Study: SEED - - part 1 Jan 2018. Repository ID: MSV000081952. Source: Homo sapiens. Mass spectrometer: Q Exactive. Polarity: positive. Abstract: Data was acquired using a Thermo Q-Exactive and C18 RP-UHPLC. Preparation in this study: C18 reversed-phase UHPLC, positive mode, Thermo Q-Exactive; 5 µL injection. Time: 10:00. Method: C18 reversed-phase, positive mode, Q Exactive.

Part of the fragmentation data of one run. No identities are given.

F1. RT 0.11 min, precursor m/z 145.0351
56.9652 5
84.9597 100
97.0075 6
102.9702 28
120.9807 18
121.9661 6
122.0191 78

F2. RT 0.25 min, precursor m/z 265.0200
102.0913 19
112.8956 100
122.9243 5
146.0808 4
146.1174 9
180.9039 4
196.8780 57

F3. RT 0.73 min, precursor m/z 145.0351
56.9652 10
84.9598 100
85.0286 4
97.0075 6
99.0439 4
102.9702 27
120.9808 18
121.9662 11
122.0192 88

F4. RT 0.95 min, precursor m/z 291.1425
154.0865 20
197.1271 5
259.1150 100
273.0945 6
291.1405 37

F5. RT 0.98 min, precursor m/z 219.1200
56.9652 6
87.0441 100
95.0485 5
154.9416 7
172.9539 55
175.8104 4
190.9509 5
190.9648 15

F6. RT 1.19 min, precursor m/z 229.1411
57.0704 9
62.9880 6
70.0653 7
74.0086 6
84.0442 7
183.0286 7
229.1405 100

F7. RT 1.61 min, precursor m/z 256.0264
59.9859 4
84.9598 5
102.9708 5
140.0679 7
171.0307 5
176.9380 10
213.9229 9
232.9284 24
233.0111 100
250.9374 7
251.0213 6

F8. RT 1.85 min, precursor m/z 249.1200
56.0271 2
89.9800 3
138.9754 3
171.8276 3
192.9105 4
216.0896 11
226.9236 4
226.9539 5
231.1130 17
234.0987 4
238.9149 3
249.1236 100

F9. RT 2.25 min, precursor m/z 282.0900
92.0495 13
108.0444 27
122.0714 4
124.0870 66
125.0906 12
154.0863 4
158.0069 42
159.0106 4
204.0440 5
205.0466 9
206.0391 100
207.0429 11
213.1136 6
282.0897 21

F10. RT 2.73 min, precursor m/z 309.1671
56.0382 3
70.0654 9
78.9326 3
85.0981 3
125.9241 5
137.0605 4
154.0858 7
223.7497 4
290.0997 4
309.1659 100

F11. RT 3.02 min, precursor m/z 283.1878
53.9318 4
55.0313 4
56.9035 4
63.9671 5
64.0570 5
71.0858 4
89.0597 12
148.1543 5
150.0920 6
183.1020 8
235.2651 5
263.9141 6
265.1879 6
283.1879 100

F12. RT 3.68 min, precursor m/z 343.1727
51.9372 4
72.0809 5
105.0336 41
163.0755 58
249.9536 7
269.3093 7
314.0813 7
343.1730 100

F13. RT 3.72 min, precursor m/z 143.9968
56.9653 15
70.0129 12
79.0181 100
84.9598 93
88.0232 81
97.0076 5
97.0285 6
102.9703 27
120.0236 7
120.9808 16
121.9661 9
122.0192 49
134.0125 4

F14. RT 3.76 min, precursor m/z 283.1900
54.0246 5
55.0632 6
82.0099 6
89.0599 25
101.0596 14
111.0439 7
241.1209 8
283.1868 100

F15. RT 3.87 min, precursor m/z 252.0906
56.9652 5
131.0952 4
155.9756 5
203.0954 26
221.1048 8
229.0751 45
247.0850 100
248.9063 4

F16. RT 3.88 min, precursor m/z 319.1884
81.0702 7
83.0768 4
211.9470 5
319.1869 100

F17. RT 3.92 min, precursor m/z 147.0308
64.9276 5
84.9597 13
88.9527 5
97.0076 10
122.0192 12
123.0223 10
123.9645 45
124.0150 100
142.0251 20

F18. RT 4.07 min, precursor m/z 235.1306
56.9652 8
84.9602 7
136.8235 6
171.0332 7
189.0427 18
235.1304 100

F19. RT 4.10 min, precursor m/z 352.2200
67.0791 4
85.0283 5
99.0441 9
100.8591 5
121.0539 5
159.1163 6
271.0573 6
294.1633 6
352.2171 100

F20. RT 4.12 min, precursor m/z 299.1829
52.0422 5
55.0546 6
64.0681 6
81.0702 8
95.0855 11
107.0856 12
109.0286 9
120.1291 7
123.0807 9
133.0650 12
138.8509 7
266.1830 7
299.1826 100

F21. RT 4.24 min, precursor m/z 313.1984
81.0700 9
84.9597 7
93.0697 6
95.0852 11
97.0644 7
109.1009 6
111.0442 9
116.1485 7
140.0447 5
155.1070 6
192.9108 12
210.9202 9
248.9004 11
266.9088 11
269.2540 6
277.2157 11
313.1979 100

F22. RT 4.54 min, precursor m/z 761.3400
85.0287 4
95.0494 7
99.0441 16
125.0594 15
141.0546 12
155.0702 100
159.0652 6
173.0813 8
614.9333 4

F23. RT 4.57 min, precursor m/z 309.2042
67.0545 6
71.0858 9
81.0699 15
93.0697 10
95.0856 11
107.0854 7
109.1012 8
117.0690 7
147.1162 7
149.1309 7
159.1155 7
159.9401 8
170.8080 6
195.1017 11
199.9688 8
273.1848 15
288.8841 7
291.1938 13
309.2033 100

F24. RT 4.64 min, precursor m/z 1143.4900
81.0335 10
95.0489 14
99.0440 20
109.0285 6
111.0439 11
125.0596 5
127.0753 6
141.0545 31
155.0701 100
156.0740 11
159.0648 5
173.0806 12
191.0918 5
205.1074 5

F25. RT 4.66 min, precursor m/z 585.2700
81.0336 5
95.0490 20
99.0440 28
109.0281 5
125.0593 9
127.0754 6
141.0543 8
155.0702 100
173.0812 6
180.9692 4

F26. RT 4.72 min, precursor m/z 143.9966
56.9652 15
62.9294 5
70.0128 10
79.0180 100
84.9597 41
88.0232 76
97.0283 5
102.9702 12
120.9807 6
121.9661 38
122.0191 25

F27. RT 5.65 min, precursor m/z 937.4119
81.0335 9
85.0284 6
95.0492 11
99.0440 20
109.0284 9
111.0437 6
113.0596 7
125.0596 10
127.0753 6
141.0543 19
155.0702 100
159.0650 6
173.0808 11
191.0909 6

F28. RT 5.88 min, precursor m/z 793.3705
95.0489 16
99.0441 22
125.0602 4
141.0544 15
155.0702 100
156.0736 6

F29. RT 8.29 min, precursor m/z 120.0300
55.9695 35
60.0449 91
63.0063 48
85.0069 100
85.0878 38
88.0041 62
89.0021 68
91.0542 39
97.0095 85
102.0912 98
113.9637 76

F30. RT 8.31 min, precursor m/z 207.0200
84.9599 6
115.9640 100
116.9723 6
133.9745 44
156.9904 8
165.9914 6
184.0014 14

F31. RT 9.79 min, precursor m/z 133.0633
64.9275 6
65.0264 22
86.0965 9
88.0040 4
89.0019 100
90.0006 10
92.0370 20
93.0446 4
98.0072 76
99.0058 14
117.9594 24
118.9673 5
123.9648 8
133.0633 65

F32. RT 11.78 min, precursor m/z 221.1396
59.0608 22
64.9776 10
97.0759 10
121.0758 11
124.0870 11
136.0865 10
137.1073 11
153.9805 27
161.1075 23
162.1027 92
163.0863 26
163.0974 35
163.1232 20
175.9622 21
178.1095 9
179.0927 23
179.1294 20
180.1130 10
198.9783 32
203.1172 20
204.1135 32
221.1422 100

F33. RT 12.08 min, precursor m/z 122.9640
56.9652 30
70.0128 18
79.0180 100
88.0231 31
